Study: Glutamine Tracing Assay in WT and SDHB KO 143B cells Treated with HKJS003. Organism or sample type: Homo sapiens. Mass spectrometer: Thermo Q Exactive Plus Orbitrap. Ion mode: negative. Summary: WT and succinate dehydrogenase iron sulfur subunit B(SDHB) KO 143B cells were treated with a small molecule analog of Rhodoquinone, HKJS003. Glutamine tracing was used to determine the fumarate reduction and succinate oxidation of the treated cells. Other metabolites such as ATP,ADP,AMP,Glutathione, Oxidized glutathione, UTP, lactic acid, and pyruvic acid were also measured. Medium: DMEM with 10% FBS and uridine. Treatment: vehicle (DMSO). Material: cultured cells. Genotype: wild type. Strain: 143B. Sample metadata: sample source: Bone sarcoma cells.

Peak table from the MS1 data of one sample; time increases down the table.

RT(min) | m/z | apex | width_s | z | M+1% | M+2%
8.34 | 446.067 | 6.0e4 | 16 | - | - | -
8.34 | 298.066 | 5.3e4 | 16 | - | - | -
8.34 | 231.088 | 5.2e4 | 4 | - | - | -
8.36 | 133.040 | 4.1e5 | 14 | - | - | -
8.36 | 160.051 | 4.0e5 | 14 | - | - | -
8.36 | 146.035 | 3.3e5 | 14 | - | - | -
8.36 | 225.089 | 2.9e5 | 4 | - | - | -
8.36 | 152.046 | 2.8e5 | 23 | - | - | -
8.36 | 150.030 | 2.6e5 | 7 | - | - | -
8.36 | 116.024 | 2.5e5 | 7 | - | - | -
8.36 | 134.071 | 2.5e5 | 20 | - | - | -
8.36 | 190.073 | 2.4e5 | 7 | - | - | -
8.36 | 161.082 | 2.3e5 | 6 | - | - | -
8.36 | 152.091 | 2.2e5 | 13 | - | - | -
8.36 | 480.203 | 1.8e5 | 17 | 1 | 12 | 12
8.36 | 232.059 | 1.8e5 | 10 | - | - | -
8.36 | 212.094 | 1.8e5 | 7 | - | - | -
8.36 | 178.061 | 1.7e5 | 14 | - | - | -
8.36 | 211.073 | 1.6e5 | 16 | - | - | -
8.36 | 99.044 | 1.5e5 | 48 | - | - | -
8.36 | 241.084 | 1.4e5 | 4 | - | - | -
8.36 | 154.086 | 1.4e5 | 18 | - | - | -
8.36 | 135.067 | 1.4e5 | 6 | - | - | -
8.36 | 203.093 | 1.4e5 | 7 | - | - | -
8.36 | 242.105 | 1.4e5 | 4 | - | - | -
8.36 | 117.068 | 1.2e5 | 33 | - | - | -
8.36 | 148.062 | 1.2e5 | 6 | - | - | -
8.36 | 203.057 | 1.1e5 | 8 | - | - | -
8.36 | 253.084 | 9.8e4 | 4 | - | - | -
8.36 | 249.090 | 9.4e4 | 6 | - | - | -
8.36 | 155.065 | 9.1e4 | 14 | - | - | -
8.36 | 309.110 | 8.6e4 | 8 | - | - | -
8.36 | 788.120 | 8.4e4 | 11 | - | - | -
8.36 | 177.041 | 8.0e4 | 16 | - | - | -
8.36 | 275.089 | 7.3e4 | 10 | - | - | -
8.36 | 278.116 | 6.4e4 | 4 | - | - | -
8.36 | 333.060 | 6.0e4 | 14 | - | - | -
8.36 | 281.116 | 5.9e4 | 4 | - | - | -
8.36 | 227.992 | 5.9e4 | 8 | - | - | -
8.36 | 238.093 | 5.4e4 | 3 | - | - | -
8.36 | 568.156 | 5.5e4 | 14 | - | - | -
8.38 | 466.124 | 2.4e5 | 9 | 1 | 17 | -
8.38 | 141.091 | 1.7e5 | 27 | - | - | -
8.38 | 235.075 | 1.3e5 | 11 | - | - | -
8.38 | 199.133 | 1.3e5 | 24 | - | - | -
8.38 | 169.097 | 1.1e5 | 27 | - | - | -
8.38 | 363.161 | 1.1e5 | 17 | - | - | -
8.38 | 113.060 | 1.1e5 | 6 | - | - | -
8.38 | 319.085 | 9.6e4 | 6 | - | - | -
8.38 | 182.963 | 9.2e4 | 17 | - | - | -
8.38 | 152.087 | 9.1e4 | 7 | - | - | -
8.38 | 318.088 | 8.0e4 | 7 | - | - | -
8.38 | 313.072 | 6.7e4 | 9 | - | - | -
8.38 | 487.086 | 5.6e4 | 14 | - | - | -
8.38 | 234.072 | 5.4e4 | 6 | - | - | -
8.38 | 323.169 | 5.3e4 | 4 | - | - | -
8.39 | 474.132 | 1.1e5 | 17 | - | - | -
8.41 | 131.090 | 1.9e5 | 121 | - | - | -
8.41 | 147.069 | 1.3e5 | 11 | - | - | -
8.41 | 163.051 | 1.2e5 | 11 | - | - | -
8.41 | 173.055 | 1.1e5 | 11 | - | - | -
8.41 | 326.038 | 9.4e4 | 24 | - | - | -
8.41 | 236.073 | 8.8e4 | 10 | - | - | -
8.41 | 100.076 | 7.2e4 | 9 | - | - | -
8.41 | 127.039 | 7.0e4 | 9 | - | - | -
8.41 | 340.070 | 6.8e4 | 7 | - | - | -
8.41 | 228.990 | 5.5e4 | 13 | - | - | -
8.41 | 502.198 | 1.5e5 | 10 | - | - | -
8.43 | 171.042 | 2.5e5 | 11 | - | - | -
8.43 | 126.055 | 1.2e5 | 43 | - | - | -
8.43 | 145.086 | 1.0e5 | 20 | - | - | -
8.43 | 494.190 | 1.0e5 | 10 | 1 | 15 | 38
8.43 | 213.149 | 8.3e4 | 10 | - | - | -
8.43 | 147.076 | 8.0e4 | 9 | - | - | -
8.43 | 230.068 | 7.9e4 | 9 | - | - | -
8.43 | 335.053 | 7.1e4 | 7 | - | - | -
8.43 | 363.119 | 9.2e4 | 7 | - | - | -
8.43 | 369.132 | 6.9e4 | 7 | - | - | -
8.45 | 201.078 | 2.8e5 | 18 | - | - | -
8.45 | 158.046 | 2.3e5 | 14 | - | - | -
8.45 | 138.030 | 1.9e5 | 14 | - | - | -
8.45 | 160.062 | 1.8e5 | 6 | - | - | -
8.45 | 150.030 | 1.7e5 | 6 | - | - | -
8.45 | 139.050 | 1.7e5 | 17 | - | - | -
8.45 | 98.035 | 1.2e5 | 6 | - | - | -
8.45 | 137.046 | 1.1e5 | 7 | - | - | -
8.45 | 341.109 | 1.1e5 | 11 | 1 | 12 | -
8.45 | 172.051 | 1.0e5 | 6 | - | - | -
8.45 | 368.135 | 9.4e4 | 7 | - | - | -
8.45 | 155.045 | 9.3e4 | 9 | - | - | -
8.45 | 287.982 | 8.4e4 | 11 | - | - | -
8.45 | 149.035 | 8.0e4 | 6 | - | - | -
8.45 | 237.050 | 5.4e4 | 7 | - | - | -
8.48 | 184.062 | 2.5e5 | 26 | - | - | -
8.48 | 94.003 | 2.2e5 | 7 | - | - | -
8.48 | 113.034 | 2.0e5 | 30 | - | - | -
8.48 | 161.082 | 1.6e5 | 16 | - | - | -
8.48 | 96.055 | 1.6e5 | 7 | - | - | -
8.48 | 126.030 | 1.5e5 | 20 | - | - | -
8.48 | 135.030 | 1.5e5 | 14 | - | - | -
8.48 | 164.082 | 1.4e5 | 7 | - | - | -
8.48 | 151.050 | 1.3e5 | 27 | - | - | -
8.48 | 110.043 | 1.3e5 | 17 | - | - | -
8.48 | 140.046 | 1.2e5 | 9 | - | - | -
8.48 | 191.093 | 1.1e5 | 7 | - | - | -
8.48 | 165.077 | 1.1e5 | 16 | - | - | -
8.48 | 113.060 | 1.1e5 | 9 | - | - | -
8.48 | 199.073 | 1.0e5 | 6 | - | - | -
8.48 | 162.078 | 1.0e5 | 6 | - | - | -
8.48 | 115.014 | 1.0e5 | 6 | - | - | -
8.48 | 84.019 | 9.7e4 | 6 | - | - | -
8.48 | 135.019 | 9.5e4 | 16 | - | - | -
8.48 | 153.030 | 9.0e4 | 6 | - | - | -
8.48 | 172.957 | 8.3e4 | 7 | - | - | -
8.48 | 349.117 | 6.6e4 | 6 | - | - | -
8.48 | 226.085 | 6.5e4 | 6 | - | - | -
8.50 | 265.083 | 2.6e5 | 13 | - | - | -
8.50 | 127.075 | 1.0e5 | 17 | - | - | -
8.50 | 165.040 | 9.9e4 | 16 | - | - | -
8.50 | 437.105 | 9.7e4 | 10 | - | - | -
8.50 | 176.082 | 8.7e4 | 6 | - | - | -
8.50 | 167.057 | 8.2e4 | 6 | - | - | -
8.50 | 321.130 | 7.1e4 | 14 | - | - | -
8.50 | 292.999 | 7.0e4 | 11 | - | - | -
8.53 | 431.092 | 2.0e5 | 9 | - | - | -
8.53 | 100.984 | 1.2e5 | 14 | - | - | -
8.53 | 266.083 | 1.0e5 | 7 | - | - | -
8.53 | 331.069 | 6.8e4 | 13 | - | - | -
8.53 | 240.871 | 6.0e4 | 4 | - | - | -
8.53 | 87.019 | 5.6e4 | 6 | - | - | -
8.53 | 329.063 | 5.3e4 | 11 | - | - | -
8.55 | 333.076 | 2.8e5 | 14 | - | - | -
8.55 | 262.070 | 1.4e5 | 9 | - | - | -
8.55 | 243.062 | 1.1e5 | 16 | - | - | -
8.55 | 296.942 | 6.6e4 | 16 | - | - | -
8.55 | 334.072 | 1.7e5 | 14 | - | - | -
8.55 | 635.144 | 1.5e5 | 10 | 1 | 62 | 35
8.57 | 194.905 | 1.6e5 | 23 | - | - | -
8.57 | 641.159 | 1.6e5 | 11 | - | - | -
8.57 | 152.534 | 1.2e5 | 10 | - | - | -
8.57 | 148.062 | 1.2e5 | 10 | - | - | -
8.57 | 134.894 | 9.6e4 | 7 | - | - | -
8.57 | 124.039 | 9.2e4 | 21 | - | - | -
8.57 | 140.071 | 9.1e4 | 7 | - | - | -
8.57 | 246.100 | 8.7e4 | 4 | - | - | -
8.57 | 329.055 | 7.5e4 | 18 | - | - | -
8.57 | 153.091 | 7.0e4 | 10 | - | - | -
8.57 | 231.100 | 6.6e4 | 9 | - | - | -
8.57 | 116.079 | 6.5e4 | 9 | - | - | -
8.57 | 238.085 | 6.0e4 | 6 | - | - | -
8.57 | 382.101 | 5.6e4 | 11 | - | - | -
8.58 | 646.285 | 1.1e5 | 11 | 1 | 63 | -
8.58 | 646.174 | 8.5e4 | 10 | 1 | 45 | -
8.58 | 663.138 | 5.7e4 | 6 | - | - | -
8.58 | 609.255 | 5.4e4 | 11 | - | - | -
8.60 | 105.065 | 3.8e5 | 4 | - | - | -
8.60 | 286.061 | 2.9e5 | 11 | 1 | 11 | -
8.60 | 153.065 | 2.6e5 | 6 | - | - | -
8.60 | 618.253 | 2.1e5 | 12 | 1 | 55 | 20
8.60 | 632.269 | 1.8e5 | 11 | - | - | -
8.60 | 164.082 | 1.7e5 | 6 | - | - | -
8.60 | 174.066 | 1.7e5 | 53 | - | - | -
8.60 | 618.178 | 1.7e5 | 7 | - | - | -
8.60 | 640.161 | 1.6e5 | 11 | - | - | -
8.60 | 306.091 | 1.4e5 | 11 | 1 | 21 | -
8.60 | 314.094 | 1.4e5 | 14 | - | - | -
8.60 | 406.002 | 1.3e5 | 11 | - | - | -
8.60 | 411.019 | 1.2e5 | 7 | - | - | -
8.60 | 637.286 | 1.2e5 | 11 | - | - | -
8.60 | 111.044 | 9.5e4 | 10 | - | - | -
8.60 | 218.104 | 9.5e4 | 13 | - | - | -
8.60 | 624.192 | 8.6e4 | 10 | 1 | 57 | -
8.60 | 312.072 | 7.1e4 | 13 | - | - | -
8.60 | 294.080 | 5.2e4 | 11 | - | - | -
8.60 | 619.176 | 2.3e5 | 8 | 1 | 38 | -
8.60 | 624.268 | 1.2e5 | 11 | 1 | 30 | -
8.60 | 638.284 | 1.0e5 | 11 | 1 | 32 | -
8.60 | 604.238 | 8.6e4 | 11 | - | - | -
8.60 | 275.099 | 8.3e4 | 10 | - | - | -
8.60 | 651.302 | 7.7e4 | 11 | - | - | -
8.60 | 652.300 | 6.3e4 | 12 | - | - | -
8.60 | 623.194 | 5.4e4 | 10 | - | - | -
8.62 | 225.099 | 1.2e5 | 14 | - | - | -
8.62 | 143.045 | 1.0e5 | 18 | - | - | -
8.62 | 293.083 | 7.7e4 | 12 | - | - | -
8.62 | 412.016 | 6.0e4 | 11 | - | - | -
8.62 | 616.170 | 5.3e4 | 9 | - | - | -
8.62 | 276.096 | 5.3e4 | 6 | - | - | -
8.62 | 613.161 | 1.7e5 | 10 | 1 | 59 | 32
8.62 | 623.270 | 1.2e5 | 13 | - | - | -
8.62 | 633.270 | 8.9e4 | 11 | 1 | 47 | -
8.62 | 338.067 | 8.3e4 | 10 | - | - | -
8.62 | 645.176 | 5.8e4 | 10 | - | - | -
8.64 | 277.106 | 2.9e5 | 11 | - | - | -
8.64 | 112.039 | 2.4e5 | 57 | - | - | -
8.64 | 278.103 | 1.8e5 | 13 | - | - | -
8.64 | 169.024 | 8.1e4 | 7 | - | - | -
8.64 | 254.079 | 8.0e4 | 13 | - | - | -
8.64 | 295.094 | 7.4e4 | 6 | - | - | -
8.65 | 642.158 | 6.4e4 | 11 | 1 | 41 | -
